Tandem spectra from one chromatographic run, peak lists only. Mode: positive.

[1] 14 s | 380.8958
62.9823/26%; 80.9481/14%; 82.9451/4%; 132.0035/9%; 146.0194/4%; 160.0350/3%; 171.9961/6%; 175.0464/3%; 186.9123/5%; 199.9909/100%; 204.0246/4%; 228.0220/3%; 244.8722/5%; 255.0331/38%; 267.0314/3%; 269.0488/13%; 295.0263/6%; 309.0413/5%; 323.0210/26%; 335.0248/3%; 337.0371/19%; 353.0326/7%

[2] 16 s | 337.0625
62.9822/3%; 72.0811/2%; 80.9481/2%; 132.0033/17%; 138.0526/7%; 146.0189/6%; 160.0346/4%; 164.0294/3%; 175.0456/8%; 178.0088/5%; 189.0618/2%; 203.0768/15%; 204.0246/29%; 217.0563/6%; 221.0530/2%; 221.0877/6%; 233.0513/6%; 235.0662/2%; 247.0669/7%; 261.0462/3%; 279.0567/16%; 337.0623/100%

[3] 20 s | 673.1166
53.0048/3%; 91.8814/4%; 104.9820/4%; 121.8464/4%; 199.9907/10%; 204.0252/12%; 236.7454/4%; 304.7185/4%; 315.0807/63%; 337.0623/100%; 359.0463/4%; 381.0272/35%; 438.2551/4%; 543.0730/4%; 649.6859/4%

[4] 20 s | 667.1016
91.8815/10%; 91.8869/6%; 101.0589/4%; 194.0012/4%; 207.8778/5%; 214.0480/5%; 315.0802/63%; 331.0527/6%; 375.0107/100%

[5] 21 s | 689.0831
105.0974/5%; 228.8362/5%; 251.1106/6%; 315.0804/100%; 353.0357/24%; 396.9950/10%; 488.1287/6%; 524.6962/6%; 551.4934/6%

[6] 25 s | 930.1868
91.8809/13%; 91.8859/13%; 132.0657/20%; 160.0608/100%; 204.9551/9%; 293.0984/94%; 390.7932/8%; 408.7630/10%; 619.5594/6%; 619.6729/10%; 884.4244/8%

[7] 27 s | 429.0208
128.9960/5%; 199.0764/7%; 199.0995/6%; 212.8853/7%; 225.0556/20%; 243.0661/32%; 261.0773/8%; 269.0460/9%; 287.0554/38%; 305.0660/15%; 331.0451/100%

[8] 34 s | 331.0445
56.9654/33%; 125.1075/10%; 142.0177/5%; 144.0335/7%; 164.0235/15%; 171.0443/6%; 181.0645/9%; 182.0333/6%; 199.0761/24%; 200.0236/8%; 201.0550/9%; 217.0863/13%; 219.0646/6%; 225.0549/72%; 243.0659/79%; 245.0452/8%; 251.0357/5%; 261.0764/16%; 269.0450/35%; 287.0558/100%; 305.0658/34%; 331.0470/64%

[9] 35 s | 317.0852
231.0557/19%; 268.9097/6%; 289.0618/24%; 317.0873/100%

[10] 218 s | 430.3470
123.0781/3%; 217.1895/5%; 232.9225/4%; 245.1536/5%; 341.2796/10%; 358.2819/23%; 359.2888/100%; 377.2999/42%

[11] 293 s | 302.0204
70.0655/21%; 71.0976/4%; 89.9401/5%; 112.0997/100%; 114.9355/7%; 116.9509/11%; 130.8742/4%; 157.0060/6%; 171.9929/7%; 172.0303/5%; 174.0090/10%; 186.0450/6%; 200.9736/7%; 212.0253/12%; 214.9744/5%; 217.0276/15%; 243.0074/11%; 261.0157/8%; 297.0987/6%; 302.0207/14%

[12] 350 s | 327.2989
55.9228/6%; 81.0596/6%; 83.0684/6%; 95.0161/17%; 159.1177/9%; 327.2990/100%

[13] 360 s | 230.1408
84.0843/6%; 84.9600/11%; 87.9819/6%; 124.0865/7%; 134.1112/7%; 148.0875/10%; 230.1407/100%

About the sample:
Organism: Homo sapiens
Mass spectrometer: Q Exactive
Preparation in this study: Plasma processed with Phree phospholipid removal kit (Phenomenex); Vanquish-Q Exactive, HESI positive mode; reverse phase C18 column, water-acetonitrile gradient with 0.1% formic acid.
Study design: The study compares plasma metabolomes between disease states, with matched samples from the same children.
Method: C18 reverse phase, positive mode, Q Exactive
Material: blood plasma
Extract: methanol-water 4:1
Clinical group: convalescent (healthy)
Dataset: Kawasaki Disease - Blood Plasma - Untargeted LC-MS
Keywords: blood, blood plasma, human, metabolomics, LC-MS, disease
